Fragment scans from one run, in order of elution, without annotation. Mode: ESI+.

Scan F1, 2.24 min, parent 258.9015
m_z = 86.097; RelativeIntensity = 3
m_z = 104.107; RelativeIntensity = 100
m_z = 105.110; RelativeIntensity = 4
m_z = 122.925; RelativeIntensity = 3
m_z = 125.000; RelativeIntensity = 26
m_z = 166.062; RelativeIntensity = 4
m_z = 167.980; RelativeIntensity = 3
m_z = 184.073; RelativeIntensity = 21
m_z = 198.976; RelativeIntensity = 3

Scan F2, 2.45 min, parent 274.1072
m_z = 118.086; RelativeIntensity = 3
m_z = 156.040; RelativeIntensity = 2
m_z = 171.043; RelativeIntensity = 3
m_z = 175.119; RelativeIntensity = 3
m_z = 187.037; RelativeIntensity = 100
m_z = 188.040; RelativeIntensity = 8
m_z = 189.035; RelativeIntensity = 8
m_z = 200.085; RelativeIntensity = 9
m_z = 215.032; RelativeIntensity = 3
m_z = 274.105; RelativeIntensity = 18

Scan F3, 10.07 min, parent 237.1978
m_z = 166.111; RelativeIntensity = 24
m_z = 167.116; RelativeIntensity = 2
m_z = 208.170; RelativeIntensity = 7
m_z = 237.196; RelativeIntensity = 100

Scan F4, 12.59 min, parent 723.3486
m_z = 167.093; RelativeIntensity = 7
m_z = 299.151; RelativeIntensity = 6
m_z = 503.227; RelativeIntensity = 4
m_z = 515.225; RelativeIntensity = 4
m_z = 531.221; RelativeIntensity = 10
m_z = 648.315; RelativeIntensity = 7
m_z = 649.303; RelativeIntensity = 6
m_z = 692.306; RelativeIntensity = 100
m_z = 693.310; RelativeIntensity = 36
m_z = 694.314; RelativeIntensity = 7

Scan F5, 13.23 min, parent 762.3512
m_z = 162.105; RelativeIntensity = 26
m_z = 233.129; RelativeIntensity = 49
m_z = 239.103; RelativeIntensity = 21
m_z = 257.114; RelativeIntensity = 16
m_z = 261.124; RelativeIntensity = 66
m_z = 262.127; RelativeIntensity = 9
m_z = 345.145; RelativeIntensity = 20
m_z = 442.198; RelativeIntensity = 100
m_z = 443.202; RelativeIntensity = 22
m_z = 583.242; RelativeIntensity = 21

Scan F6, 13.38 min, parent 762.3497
m_z = 162.105; RelativeIntensity = 24
m_z = 233.129; RelativeIntensity = 53
m_z = 239.103; RelativeIntensity = 22
m_z = 257.114; RelativeIntensity = 16
m_z = 261.124; RelativeIntensity = 63
m_z = 262.126; RelativeIntensity = 11
m_z = 345.144; RelativeIntensity = 22
m_z = 442.198; RelativeIntensity = 100
m_z = 443.203; RelativeIntensity = 23
m_z = 583.244; RelativeIntensity = 21

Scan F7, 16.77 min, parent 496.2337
m_z = 137.060; RelativeIntensity = 15
m_z = 221.154; RelativeIntensity = 6
m_z = 249.149; RelativeIntensity = 100
m_z = 250.152; RelativeIntensity = 12
m_z = 267.159; RelativeIntensity = 16
m_z = 292.191; RelativeIntensity = 6
m_z = 323.186; RelativeIntensity = 74
m_z = 324.191; RelativeIntensity = 16
m_z = 355.214; RelativeIntensity = 6
m_z = 403.151; RelativeIntensity = 26

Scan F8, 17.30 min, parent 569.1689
m_z = 104.107; RelativeIntensity = 21
m_z = 184.074; RelativeIntensity = 35
m_z = 394.140; RelativeIntensity = 4
m_z = 420.079; RelativeIntensity = 4
m_z = 478.149; RelativeIntensity = 4
m_z = 487.160; RelativeIntensity = 5
m_z = 505.168; RelativeIntensity = 100
m_z = 506.171; RelativeIntensity = 25
m_z = 507.172; RelativeIntensity = 11
m_z = 569.167; RelativeIntensity = 21

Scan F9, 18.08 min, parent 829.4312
m_z = 245.096; RelativeIntensity = 59
m_z = 245.129; RelativeIntensity = 17
m_z = 358.180; RelativeIntensity = 100
m_z = 359.173; RelativeIntensity = 66
m_z = 360.175; RelativeIntensity = 13
m_z = 443.270; RelativeIntensity = 25
m_z = 471.264; RelativeIntensity = 57
m_z = 472.262; RelativeIntensity = 20
m_z = 603.259; RelativeIntensity = 23
m_z = 716.345; RelativeIntensity = 31

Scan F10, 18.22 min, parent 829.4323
m_z = 245.096; RelativeIntensity = 67
m_z = 245.128; RelativeIntensity = 18
m_z = 358.180; RelativeIntensity = 100
m_z = 359.174; RelativeIntensity = 67
m_z = 443.268; RelativeIntensity = 29
m_z = 471.265; RelativeIntensity = 58
m_z = 472.265; RelativeIntensity = 29
m_z = 603.262; RelativeIntensity = 22
m_z = 688.348; RelativeIntensity = 15
m_z = 716.348; RelativeIntensity = 30

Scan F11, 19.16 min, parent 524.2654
m_z = 137.060; RelativeIntensity = 9
m_z = 249.185; RelativeIntensity = 8
m_z = 277.180; RelativeIntensity = 100
m_z = 278.184; RelativeIntensity = 16
m_z = 320.223; RelativeIntensity = 5
m_z = 351.218; RelativeIntensity = 52
m_z = 352.221; RelativeIntensity = 11
m_z = 383.243; RelativeIntensity = 4
m_z = 431.184; RelativeIntensity = 14
m_z = 492.238; RelativeIntensity = 4

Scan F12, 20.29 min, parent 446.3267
m_z = 152.057; RelativeIntensity = 100
m_z = 279.234; RelativeIntensity = 3
m_z = 430.282; RelativeIntensity = 24
m_z = 446.328; RelativeIntensity = 6

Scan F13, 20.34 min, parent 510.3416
m_z = 104.107; RelativeIntensity = 23
m_z = 184.074; RelativeIntensity = 73
m_z = 185.077; RelativeIntensity = 4
m_z = 236.150; RelativeIntensity = 48
m_z = 237.153; RelativeIntensity = 5
m_z = 474.322; RelativeIntensity = 14
m_z = 475.324; RelativeIntensity = 4
m_z = 492.332; RelativeIntensity = 100
m_z = 493.336; RelativeIntensity = 28
m_z = 494.339; RelativeIntensity = 6

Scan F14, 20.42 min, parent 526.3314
m_z = 104.107; RelativeIntensity = 13
m_z = 184.074; RelativeIntensity = 100
m_z = 185.077; RelativeIntensity = 6
m_z = 236.150; RelativeIntensity = 62
m_z = 237.153; RelativeIntensity = 6
m_z = 290.159; RelativeIntensity = 7
m_z = 480.296; RelativeIntensity = 16
m_z = 492.333; RelativeIntensity = 19
m_z = 493.336; RelativeIntensity = 6
m_z = 508.327; RelativeIntensity = 11

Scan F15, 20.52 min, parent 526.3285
m_z = 104.107; RelativeIntensity = 39
m_z = 184.074; RelativeIntensity = 100
m_z = 185.077; RelativeIntensity = 6
m_z = 236.150; RelativeIntensity = 47
m_z = 299.112; RelativeIntensity = 9
m_z = 312.121; RelativeIntensity = 11
m_z = 440.266; RelativeIntensity = 13
m_z = 492.331; RelativeIntensity = 17
m_z = 493.335; RelativeIntensity = 6
m_z = 508.328; RelativeIntensity = 9

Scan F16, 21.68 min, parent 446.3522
m_z = 104.106; RelativeIntensity = 12
m_z = 137.046; RelativeIntensity = 29
m_z = 305.212; RelativeIntensity = 4
m_z = 429.250; RelativeIntensity = 7
m_z = 446.349; RelativeIntensity = 100

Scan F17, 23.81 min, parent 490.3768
m_z = 104.107; RelativeIntensity = 68
m_z = 125.000; RelativeIntensity = 2
m_z = 132.102; RelativeIntensity = 3
m_z = 184.074; RelativeIntensity = 100
m_z = 258.111; RelativeIntensity = 3
m_z = 311.259; RelativeIntensity = 4
m_z = 476.315; RelativeIntensity = 6
m_z = 490.375; RelativeIntensity = 25

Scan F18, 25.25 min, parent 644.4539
m_z = 104.107; RelativeIntensity = 45
m_z = 132.102; RelativeIntensity = 14
m_z = 184.074; RelativeIntensity = 54
m_z = 341.303; RelativeIntensity = 4
m_z = 644.454; RelativeIntensity = 100

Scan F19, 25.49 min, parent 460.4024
m_z = 132.102; RelativeIntensity = 14
m_z = 137.046; RelativeIntensity = 10
m_z = 308.295; RelativeIntensity = 4
m_z = 309.297; RelativeIntensity = 2
m_z = 460.400; RelativeIntensity = 100

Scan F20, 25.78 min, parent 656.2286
m_z = 184.073; RelativeIntensity = 23
m_z = 474.378; RelativeIntensity = 40
m_z = 566.253; RelativeIntensity = 24
m_z = 567.256; RelativeIntensity = 100
m_z = 568.264; RelativeIntensity = 66
m_z = 569.267; RelativeIntensity = 21
m_z = 594.246; RelativeIntensity = 33
m_z = 595.251; RelativeIntensity = 28
m_z = 637.271; RelativeIntensity = 21
m_z = 654.262; RelativeIntensity = 43

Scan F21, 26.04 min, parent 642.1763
m_z = 133.085; RelativeIntensity = 16
m_z = 237.079; RelativeIntensity = 24
m_z = 355.069; RelativeIntensity = 37
m_z = 356.072; RelativeIntensity = 11
m_z = 552.275; RelativeIntensity = 9
m_z = 553.281; RelativeIntensity = 18
m_z = 567.292; RelativeIntensity = 16
m_z = 580.303; RelativeIntensity = 14
m_z = 623.285; RelativeIntensity = 21
m_z = 640.321; RelativeIntensity = 100

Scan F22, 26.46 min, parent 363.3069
m_z = 95.086; RelativeIntensity = 8
m_z = 123.080; RelativeIntensity = 35
m_z = 151.113; RelativeIntensity = 11
m_z = 179.143; RelativeIntensity = 100
m_z = 180.148; RelativeIntensity = 14
m_z = 307.226; RelativeIntensity = 45
m_z = 308.229; RelativeIntensity = 10
m_z = 331.264; RelativeIntensity = 19

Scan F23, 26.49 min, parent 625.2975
m_z = 545.256; RelativeIntensity = 73
m_z = 546.259; RelativeIntensity = 51
m_z = 547.262; RelativeIntensity = 10
m_z = 573.250; RelativeIntensity = 19
m_z = 574.254; RelativeIntensity = 13
m_z = 605.277; RelativeIntensity = 83
m_z = 606.281; RelativeIntensity = 68
m_z = 607.283; RelativeIntensity = 16
m_z = 623.288; RelativeIntensity = 100
m_z = 625.294; RelativeIntensity = 20

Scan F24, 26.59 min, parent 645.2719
m_z = 223.064; RelativeIntensity = 32
m_z = 237.079; RelativeIntensity = 90
m_z = 238.080; RelativeIntensity = 43
m_z = 239.077; RelativeIntensity = 34
m_z = 281.052; RelativeIntensity = 22
m_z = 299.062; RelativeIntensity = 24
m_z = 355.069; RelativeIntensity = 86
m_z = 356.070; RelativeIntensity = 95
m_z = 357.068; RelativeIntensity = 100
m_z = 358.066; RelativeIntensity = 21

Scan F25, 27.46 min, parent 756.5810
m_z = 124.999; RelativeIntensity = 2
m_z = 184.074; RelativeIntensity = 100
m_z = 185.077; RelativeIntensity = 9
m_z = 472.362; RelativeIntensity = 4
m_z = 520.363; RelativeIntensity = 3
m_z = 756.578; RelativeIntensity = 31

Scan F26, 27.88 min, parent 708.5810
m_z = 184.074; RelativeIntensity = 96
m_z = 185.076; RelativeIntensity = 12
m_z = 236.151; RelativeIntensity = 5
m_z = 454.350; RelativeIntensity = 3
m_z = 470.345; RelativeIntensity = 5
m_z = 472.363; RelativeIntensity = 15
m_z = 473.366; RelativeIntensity = 4
m_z = 474.379; RelativeIntensity = 10
m_z = 475.386; RelativeIntensity = 3
m_z = 708.579; RelativeIntensity = 100

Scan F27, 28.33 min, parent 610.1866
m_z = 149.045; RelativeIntensity = 12
m_z = 221.084; RelativeIntensity = 26
m_z = 239.095; RelativeIntensity = 24
m_z = 266.999; RelativeIntensity = 12
m_z = 281.051; RelativeIntensity = 17
m_z = 285.010; RelativeIntensity = 13
m_z = 299.061; RelativeIntensity = 18
m_z = 355.069; RelativeIntensity = 100
m_z = 356.070; RelativeIntensity = 29
m_z = 357.068; RelativeIntensity = 13

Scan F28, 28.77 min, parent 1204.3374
m_z = 147.066; RelativeIntensity = 68
m_z = 149.045; RelativeIntensity = 82
m_z = 207.032; RelativeIntensity = 49
m_z = 221.084; RelativeIntensity = 100
m_z = 225.043; RelativeIntensity = 73
m_z = 239.095; RelativeIntensity = 89
m_z = 281.051; RelativeIntensity = 78
m_z = 299.061; RelativeIntensity = 74
m_z = 341.018; RelativeIntensity = 45
m_z = 359.028; RelativeIntensity = 44

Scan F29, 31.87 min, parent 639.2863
m_z = 327.335; RelativeIntensity = 12
m_z = 535.274; RelativeIntensity = 11
m_z = 563.265; RelativeIntensity = 38
m_z = 564.270; RelativeIntensity = 13
m_z = 566.290; RelativeIntensity = 30
m_z = 567.297; RelativeIntensity = 100
m_z = 568.299; RelativeIntensity = 35
m_z = 580.269; RelativeIntensity = 14
m_z = 595.291; RelativeIntensity = 32
m_z = 639.284; RelativeIntensity = 20

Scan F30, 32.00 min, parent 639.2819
m_z = 535.272; RelativeIntensity = 12
m_z = 536.279; RelativeIntensity = 9
m_z = 563.265; RelativeIntensity = 33
m_z = 564.267; RelativeIntensity = 11
m_z = 566.289; RelativeIntensity = 23
m_z = 567.298; RelativeIntensity = 100
m_z = 568.301; RelativeIntensity = 34
m_z = 595.291; RelativeIntensity = 29
m_z = 596.299; RelativeIntensity = 12
m_z = 639.285; RelativeIntensity = 20

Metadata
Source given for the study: freshwater phytoplankton environmental sample
Mass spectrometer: impact
Preparation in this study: Freeze-dried plankton biomass (~20 mg) ground and extracted 3x with 75% MeOH, evaporated, dissolved in DMSO (4 mg/mL). UHPLC C18 Kinetex column, water/acetonitrile with 0.1% formic acid, Bruker Impact HD ESI-QTOF MS/MS.
Run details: extract: 75% methanol in water; method: C18 reversed-phase, ESI positive, Bruker Impact HD QTOF; material: plankton net biomass from pond surface water; setting: eutrophic fishpond
Study: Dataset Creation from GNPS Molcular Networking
